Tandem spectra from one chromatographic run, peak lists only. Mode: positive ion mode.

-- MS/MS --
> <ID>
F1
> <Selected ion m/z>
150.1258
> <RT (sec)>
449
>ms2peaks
#1 150.1263:100.0%
#2 135.1011:64.3%
#3 134.0930:12.2%
#4 136.1029:6.9%
#5 120.0756:2.4%

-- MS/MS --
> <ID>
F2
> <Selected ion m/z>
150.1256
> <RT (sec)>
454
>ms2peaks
#1 150.1249:100.0%
#2 135.1007:62.9%
#3 136.1028:8.3%
#4 134.0926:6.6%
#5 120.0755:2.5%

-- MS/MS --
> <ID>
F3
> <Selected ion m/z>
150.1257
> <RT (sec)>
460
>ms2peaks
#1 150.1258:100.0%
#2 135.1008:60.3%
#3 134.0918:9.2%
#4 136.1034:5.1%
#5 120.0748:2.9%

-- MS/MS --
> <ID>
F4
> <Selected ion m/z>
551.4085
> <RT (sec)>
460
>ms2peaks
#1 551.4077:100.0%
#2 369.2190:8.6%
#3 514.4156:4.9%
#4 511.4111:4.4%
#5 313.1817:4.1%
#6 549.4913:2.8%
#7 370.2133:2.4%

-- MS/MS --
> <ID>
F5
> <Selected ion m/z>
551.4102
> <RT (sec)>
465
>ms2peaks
#1 551.4100:100.0%
#2 384.2194:1.5%
#3 513.4141:1.5%
#4 511.3964:1.3%
#5 345.7141:1.2%
#6 548.8325:0.9%

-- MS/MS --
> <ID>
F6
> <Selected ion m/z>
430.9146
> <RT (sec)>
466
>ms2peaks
#1 428.3910:100.0%
#2 429.3929:33.8%
#3 158.9620:14.7%
#4 398.3412:3.1%
#5 226.9500:2.8%

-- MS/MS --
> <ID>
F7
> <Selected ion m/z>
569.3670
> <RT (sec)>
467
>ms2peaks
#1 569.3635:100.0%
#2 226.9545:20.2%
#3 158.9614:7.6%
#4 527.4180:4.5%
#5 567.4921:3.9%
#6 313.1659:3.6%
#7 528.4238:2.4%
#8 366.9012:2.3%
#9 327.1945:2.0%
#10 525.4133:1.9%
#11 322.8598:1.6%

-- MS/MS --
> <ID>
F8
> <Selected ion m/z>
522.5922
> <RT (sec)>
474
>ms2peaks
#1 522.5970:100.0%
#2 298.3379:5.6%
#3 520.4508:4.0%

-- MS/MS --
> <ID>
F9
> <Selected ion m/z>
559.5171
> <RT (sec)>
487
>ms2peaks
#1 559.5169:100.0%
#2 158.9663:5.2%
#3 434.8936:4.0%
#4 557.4689:3.7%
#5 308.9182:3.4%
#6 556.5643:2.9%
#7 240.9188:2.8%
#8 226.9547:2.0%
#9 330.9029:1.7%

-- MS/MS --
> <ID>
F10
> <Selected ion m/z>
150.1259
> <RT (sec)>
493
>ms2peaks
#1 150.1251:100.0%
#2 135.1003:54.4%
#3 134.0937:9.2%
#4 136.1027:6.1%
#5 120.0729:1.1%

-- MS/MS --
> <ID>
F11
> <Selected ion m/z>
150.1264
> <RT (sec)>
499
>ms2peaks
#1 150.1243:100.0%
#2 135.0999:68.7%
#3 134.0912:7.2%
#4 136.1016:4.5%

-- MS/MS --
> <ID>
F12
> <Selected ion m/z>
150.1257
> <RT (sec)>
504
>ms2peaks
#1 150.1260:100.0%
#2 135.1007:67.6%
#3 134.0932:10.0%
#4 136.1031:7.5%
#5 120.0744:2.5%

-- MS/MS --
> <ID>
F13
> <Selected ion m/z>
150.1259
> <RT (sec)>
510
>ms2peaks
#1 150.1258:100.0%
#2 135.1014:65.8%
#3 134.0931:12.7%
#4 136.1044:6.3%
#5 120.0775:2.4%

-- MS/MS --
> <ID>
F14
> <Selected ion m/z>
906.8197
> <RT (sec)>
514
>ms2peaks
#1 226.9545:100.0%
#2 430.9273:19.4%
#3 158.9649:17.3%
#4 362.9366:12.4%
#5 888.8394:9.9%
#6 227.9559:8.5%
#7 796.7273:8.5%
#8 260.8644:7.1%
#9 592.7818:5.3%
#10 566.8890:4.6%

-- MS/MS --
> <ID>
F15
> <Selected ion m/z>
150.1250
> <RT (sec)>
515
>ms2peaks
#1 150.1262:100.0%
#2 135.1010:71.0%
#3 134.0926:9.5%
#4 136.1039:5.5%
#5 120.0770:1.6%

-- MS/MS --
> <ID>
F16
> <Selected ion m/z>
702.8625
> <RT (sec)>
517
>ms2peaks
#1 226.9522:100.0%
#2 158.9627:59.5%
#3 362.9354:7.8%
#4 150.1278:6.8%
#5 294.9492:6.3%
#6 366.9009:5.8%
#7 298.9155:5.7%
#8 672.7460:4.6%
#9 670.3644:3.8%

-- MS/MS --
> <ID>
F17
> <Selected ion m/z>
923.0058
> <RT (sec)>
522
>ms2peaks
#1 923.0060:100.0%
#2 677.9781:69.2%
#3 789.9883:56.6%
#4 433.9475:30.8%
#5 453.9503:23.4%
#6 339.9401:22.4%
#7 321.9269:22.0%
#8 250.9124:20.3%
#9 563.9623:18.6%
#10 342.9225:17.2%
#11 657.9598:16.5%
#12 565.9687:16.2%
#13 566.9588:11.0%
#14 319.9211:10.7%
#15 718.4040:10.5%
#16 391.9245:10.3%
#17 678.9647:9.8%
#18 790.9966:9.8%
#19 752.9989:9.5%
#20 320.9262:9.1%
#21 360.9363:9.1%
#22 451.9508:8.4%
#23 545.9523:8.1%
#24 635.9469:7.4%
#25 249.9283:6.9%
#26 362.9265:6.7%
#27 411.9330:6.2%
#28 432.9478:6.2%
#29 452.9650:6.0%

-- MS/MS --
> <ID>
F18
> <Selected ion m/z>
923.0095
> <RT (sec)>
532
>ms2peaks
#1 923.0189:100.0%
#2 789.9871:98.6%
#3 677.9805:70.7%
#4 565.9615:47.6%
#5 453.9514:29.9%
#6 321.9317:25.1%
#7 454.9327:17.8%
#8 341.9368:17.4%
#9 545.9609:17.0%
#10 655.9721:16.7%
#11 320.9176:16.5%
#12 657.9785:16.5%
#13 563.9659:16.3%
#14 808.0215:13.0%
#15 678.9783:12.3%
#16 291.9464:11.9%
#17 791.0012:11.9%
#18 433.9479:11.4%
#19 675.9973:11.2%
#20 676.9713:10.6%
#21 319.9360:10.3%
#22 247.9433:10.1%
#23 248.9169:9.9%
#24 391.9422:9.7%
#25 330.9754:9.0%
#26 452.9362:9.0%
#27 517.9764:9.0%
#28 229.9330:8.6%
#29 431.9595:8.6%
#30 259.9449:8.2%
#31 791.9954:7.7%
#32 543.9542:6.2%
#33 208.9746:5.7%
#34 249.9000:5.7%
#35 461.9888:5.7%

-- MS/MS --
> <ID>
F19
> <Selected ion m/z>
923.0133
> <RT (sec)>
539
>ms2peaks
#1 677.9783:100.0%
#2 789.9878:92.3%
#3 923.0073:88.0%
#4 565.9653:55.4%
#5 545.9634:25.1%
#6 566.9533:23.6%
#7 791.0119:22.4%
#8 433.9507:21.8%
#9 453.9636:21.8%
#10 319.9394:21.0%
#11 321.9283:21.0%
#12 657.9650:16.8%
#13 431.9447:15.6%
#14 248.9187:13.9%
#15 339.9477:13.7%
#16 655.9841:13.5%
#17 249.9231:11.8%
#18 678.9736:10.4%
#19 675.9765:10.2%
#20 299.9363:9.5%
#21 256.9659:8.9%
#22 371.9478:8.9%
#23 543.9604:8.9%
#24 596.8937:8.7%
#25 291.9567:8.5%
#26 451.9602:8.3%
#27 769.9804:8.3%
#28 342.9215:8.1%
#29 411.9385:7.9%
#30 454.9365:7.9%
#31 238.9612:7.7%
#32 523.9442:7.5%
#33 544.9625:6.4%
#34 350.9797:6.2%
#35 391.9418:5.8%
#36 452.9614:5.2%

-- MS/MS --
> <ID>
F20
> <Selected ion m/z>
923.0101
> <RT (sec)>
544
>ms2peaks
#1 789.9863:100.0%
#2 923.0122:92.0%
#3 677.9783:47.3%
#4 321.9326:31.6%
#5 453.9474:23.6%
#6 678.9744:18.8%
#7 565.9623:17.8%
#8 433.9492:17.6%
#9 431.9396:16.8%
#10 790.9922:16.1%
#11 545.9598:14.8%
#12 657.9706:14.3%
#13 339.9517:14.1%
#14 566.9346:13.4%
#15 543.9604:12.6%
#16 769.9958:11.3%
#17 319.9324:11.2%
#18 563.9824:11.2%
#19 411.9403:10.6%
#20 655.9749:10.5%
#21 451.9561:10.3%
#22 342.9193:9.8%
#23 236.9695:9.4%
#24 185.9535:8.7%
#25 341.9374:8.7%
#26 914.5634:8.4%
#27 675.9752:8.0%
#28 249.9234:7.3%
#29 637.9533:6.3%
#30 256.9709:5.8%
#31 330.9547:5.2%
#32 359.9577:5.2%
#33 544.9747:5.1%
#34 175.9946:4.7%
#35 246.9416:4.7%
#36 247.9377:4.5%

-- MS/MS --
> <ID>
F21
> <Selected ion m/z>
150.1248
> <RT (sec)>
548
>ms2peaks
#1 150.1262:100.0%
#2 135.0987:85.3%
#3 134.0932:7.8%
#4 134.9506:4.4%

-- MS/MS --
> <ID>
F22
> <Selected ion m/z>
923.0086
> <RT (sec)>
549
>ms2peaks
#1 923.0058:100.0%
#2 789.9848:86.9%
#3 677.9745:65.3%
#4 565.9655:42.7%
#5 453.9503:34.3%
#6 678.9748:25.6%
#7 657.9800:23.7%
#8 339.9443:21.4%
#9 433.9438:20.2%
#10 545.9664:16.4%
#11 321.9328:14.6%
#12 563.9642:14.1%
#13 655.9850:13.2%
#14 360.9287:12.7%
#15 808.0037:12.5%
#16 320.9258:12.2%
#17 370.9783:12.2%
#18 348.9811:11.5%
#19 329.9795:10.6%
#20 350.9606:9.8%
#21 566.9585:9.2%
#22 675.9756:9.2%
#23 543.9631:8.9%
#24 259.9420:8.2%
#25 247.9354:8.0%
#26 337.9474:7.8%
#27 546.9395:7.8%
#28 319.9331:7.7%
#29 451.9594:7.7%
#30 695.9840:7.5%
#31 687.4109:7.3%
#32 630.5443:7.1%
#33 254.9646:6.8%
#34 342.9174:6.8%
#35 452.9348:6.8%
#36 454.9358:6.8%

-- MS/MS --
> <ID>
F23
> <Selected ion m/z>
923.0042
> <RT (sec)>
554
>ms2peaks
#1 923.0082:100.0%
#2 789.9860:81.9%
#3 677.9775:73.2%
#4 565.9626:34.9%
#5 453.9489:33.2%
#6 433.9376:29.5%
#7 341.9380:24.7%
#8 790.9821:23.0%
#9 321.9264:21.8%
#10 545.9589:21.3%
#11 451.9433:11.4%
#12 678.9644:11.1%
#13 319.9302:10.6%
#14 543.9577:10.4%
#15 454.9310:9.6%
#16 176.9977:9.4%
#17 563.9669:8.8%
#18 807.9877:8.5%
#19 546.9533:7.7%
#20 331.9684:7.4%
#21 320.9226:7.2%
#22 657.9734:7.1%
#23 339.9397:6.8%
#24 566.9532:6.8%
#25 175.9871:6.5%
#26 342.9299:6.5%
#27 389.9502:6.4%
#28 431.9439:6.4%
#29 654.0008:6.4%
#30 675.9782:6.2%
#31 299.9190:6.0%
#32 248.9214:5.8%
#33 350.9810:5.8%
#34 461.9965:5.8%
#35 770.9770:5.7%
#36 411.9720:5.5%

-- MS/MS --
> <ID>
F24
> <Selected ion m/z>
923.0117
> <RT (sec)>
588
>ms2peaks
#1 789.9842:100.0%
#2 923.0113:78.0%
#3 677.9709:71.0%
#4 565.9612:40.2%
#5 321.9277:31.6%
#6 453.9428:28.4%
#7 545.9590:24.1%
#8 451.9479:19.4%
#9 790.9738:16.8%
#10 566.9523:16.0%
#11 433.9482:15.4%
#12 454.9327:15.0%
#13 247.9360:13.9%
#14 245.9376:13.0%
#15 339.9408:12.5%
#16 678.9648:12.5%
#17 563.9511:11.6%
#18 523.9514:11.0%
#19 655.9774:10.8%
#20 319.9375:10.5%
#21 341.9425:10.4%
#22 342.9263:9.2%
#23 229.9232:9.0%
#24 657.9741:7.5%
#25 546.9724:7.2%
#26 807.9755:7.2%
#27 413.9418:6.7%
#28 248.9268:6.6%
#29 357.9448:6.6%
#30 675.9894:6.6%
#31 553.9973:6.4%
#32 299.9326:6.3%
#33 329.9819:6.1%
#34 320.9249:6.0%
#35 360.9298:6.0%
#36 575.0154:6.0%

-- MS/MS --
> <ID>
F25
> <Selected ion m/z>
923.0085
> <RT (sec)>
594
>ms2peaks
#1 789.9865:100.0%
#2 923.0105:76.6%
#3 677.9775:64.0%
#4 321.9290:35.3%
#5 565.9626:34.7%
#6 453.9507:33.6%
#7 341.9363:17.7%
#8 433.9368:17.0%
#9 545.9604:14.0%
#10 543.9689:12.3%
#11 675.9749:12.0%
#12 791.0007:11.4%
#13 454.9352:11.1%
#14 563.9626:10.8%
#15 678.9810:10.8%
#16 657.9631:10.5%
#17 451.9476:9.9%
#18 452.9557:9.8%
#19 808.0005:8.8%
#20 769.9905:8.7%
#21 229.9212:8.5%
#22 566.9540:8.3%
#23 413.9320:7.2%
#24 411.9479:6.7%
#25 523.9454:6.3%
#26 340.9329:6.2%
#27 730.1031:6.1%
#28 247.9371:5.9%
#29 342.9199:5.9%
#30 299.9301:5.8%
#31 350.9645:5.7%
#32 455.9187:5.4%
#33 575.6579:5.4%
#34 259.9467:5.3%
#35 655.9737:5.3%
#36 670.2049:5.3%

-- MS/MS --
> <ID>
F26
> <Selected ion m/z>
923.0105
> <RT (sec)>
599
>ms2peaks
#1 789.9854:100.0%
#2 923.0123:79.6%
#3 677.9741:57.5%
#4 565.9511:48.1%
#5 321.9287:17.0%
#6 433.9380:15.6%
#7 657.9695:15.0%
#8 431.9383:13.0%
#9 453.9455:12.8%
#10 543.9583:11.5%
#11 566.9507:11.3%
#12 678.9772:10.8%
#13 790.9832:10.6%
#14 341.9337:9.4%
#15 319.9317:9.0%
#16 342.9217:8.9%
#17 339.9370:8.4%
#18 545.9576:8.4%
#19 675.9702:8.4%
#20 299.9407:7.9%
#21 523.9510:7.9%
#22 247.9289:7.1%
#23 454.9209:7.0%
#24 175.9814:6.8%
#25 301.9194:6.5%
#26 268.9248:6.4%
#27 546.9346:5.5%
#28 807.9963:5.5%
#29 563.9635:5.0%
#30 625.3990:4.9%
#31 770.0019:4.8%
#32 346.0687:4.6%
#33 506.2192:4.6%
#34 329.9742:4.4%
#35 451.9354:4.2%
#36 474.9407:4.2%

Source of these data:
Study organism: Multiple
Mass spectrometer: micrOTOF-Q II
Preparation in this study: Ethyl acetate extracts of isolate cultures; LC-MS on micrOTOF-Q II.
Strain: isolate 202
Treatment: root exudate added
Extract: ethyl acetate
